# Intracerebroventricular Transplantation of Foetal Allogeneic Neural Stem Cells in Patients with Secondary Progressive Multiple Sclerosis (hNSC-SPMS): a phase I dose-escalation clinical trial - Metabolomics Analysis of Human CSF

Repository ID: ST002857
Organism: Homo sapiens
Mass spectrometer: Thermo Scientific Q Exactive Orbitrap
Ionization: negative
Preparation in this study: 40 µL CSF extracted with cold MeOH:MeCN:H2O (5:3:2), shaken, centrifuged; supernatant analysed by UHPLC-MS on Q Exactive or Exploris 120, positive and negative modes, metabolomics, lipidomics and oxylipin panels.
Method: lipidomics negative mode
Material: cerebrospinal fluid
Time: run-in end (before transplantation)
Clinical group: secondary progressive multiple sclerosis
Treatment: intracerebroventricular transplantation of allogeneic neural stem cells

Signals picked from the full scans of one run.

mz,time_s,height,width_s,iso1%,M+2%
437.0255,162,1.2e5,5,-,-
333.1382,162,1.0e5,10,-,-
377.0037,163,8.2e5,7,30,19
695.3122,163,7.2e5,4,36,-
674.1285,163,5.2e5,5,-,-
648.1097,163,3.2e5,4,-,-
419.0509,163,3.0e5,7,37,17
158.9744,163,2.8e5,14,-,-
304.9644,163,2.8e5,6,-,-
604.0866,163,2.0e5,7,53,-
347.0112,163,1.8e5,5,-,-
676.1278,163,1.8e5,6,52,-
695.1657,163,1.5e5,4,54,69
526.0789,164,2.1e5,5,-,-
493.0877,164,1.4e5,5,-,-
651.1059,164,1.3e5,4,-,-
222.6795,164,5.6e5,2,-,-
223.3749,164,5.0e5,9,-,-
238.6726,164,1.6e5,5,-,-
239.4446,164,1.5e5,9,-,-
313.0786,165,1.6e7,13,-,-
297.0471,165,1.2e7,14,-,-
314.0778,165,3.2e6,13,-,-
298.0461,165,2.3e6,13,-,-
315.0751,165,2.3e6,14,14,4
299.0438,165,1.6e6,13,-,-
311.0993,165,6.6e5,8,21,-
571.1115,165,4.2e5,8,47,81
242.0554,165,4.1e5,5,14,-
357.0139,165,4.0e5,18,-,-
395.0687,165,3.6e5,5,30,26
283.0857,165,2.3e5,4,-,-
300.0434,165,2.2e5,16,-,-
581.1398,165,2.0e5,8,-,-
135.0470,165,1.6e5,11,14,-
582.1402,165,1.3e5,10,-,-
222.9335,165,1.2e5,4,-,-
301.0412,165,1.2e5,4,-,-
223.1199,165,1.1e5,4,-,-
255.2328,165,1.5e7,6,17,1
150.0079,165,4.5e5,7,-,-
337.2362,165,3.5e5,5,-,-
519.1027,165,2.7e5,6,-,-
717.3567,166,5.8e5,5,53,44
581.0506,166,2.5e5,6,55,-
735.0966,166,1.5e5,4,-,-
599.0602,167,1.1e6,4,48,38
463.0605,167,6.0e5,8,36,26
635.0370,167,3.1e5,3,45,69
509.0095,167,3.0e5,5,-,-
662.0558,167,2.1e5,4,46,27
1133.2234,167,1.9e5,3,-,-
510.0106,167,1.7e5,4,-,-
389.2911,168,1.1e6,4,17,-
281.2486,169,6.9e5,7,20,-
150.0079,170,3.2e5,2,-,-
523.0614,170,2.8e5,7,39,-
505.0509,170,2.0e5,4,-,-
595.1009,170,4.9e5,5,48,35
300.0254,170,3.4e5,16,-,-
299.0265,171,1.7e6,44,-,-
373.0621,171,4.9e5,13,23,-
242.1759,171,1.4e5,9,-,-
301.0231,172,2.7e5,16,-,-
269.2485,172,2.4e5,8,-,-
535.0987,172,2.1e5,5,-,-
157.1223,172,1.2e5,16,-,-
526.1103,172,1.1e5,9,-,-
577.0576,172,1.1e5,8,-,-
509.1180,173,7.4e5,15,27,14
460.0950,173,3.0e5,8,-,-
431.0860,173,2.2e5,7,-,-
529.1033,173,1.8e5,6,-,-
654.0897,173,1.6e5,6,-,-
504.1219,173,1.4e5,10,-,-
579.1796,173,1.4e5,11,-,-
530.1369,173,1.3e5,11,-,-
580.1785,173,1.1e5,8,-,-
461.1161,173,3.2e8,10,43,28
923.2397,173,3.0e7,4,88,75
389.0765,173,1.2e7,10,28,18
465.1094,173,6.4e6,10,23,5
593.1224,173,2.6e6,4,60,36
743.1394,173,2.0e6,5,66,49
497.0926,173,2.0e6,12,41,54
543.1205,173,1.4e6,10,36,18
460.0795,173,1.1e6,4,-,-
815.1796,173,1.1e6,4,83,59
683.1730,173,4.9e5,4,61,48
524.1119,173,4.5e5,12,-,-
833.1893,173,3.4e5,4,79,73
1134.2228,173,2.6e5,4,66,66
461.3872,173,2.0e5,5,-,-
501.0866,173,2.0e5,11,35,-
905.2287,173,1.7e5,4,-,-
359.0838,173,1.6e5,10,-,-
597.0799,173,1.6e5,17,45,-
521.1368,174,2.3e7,8,41,25
371.0658,174,3.4e6,12,26,-
508.1207,174,1.0e6,14,-,-
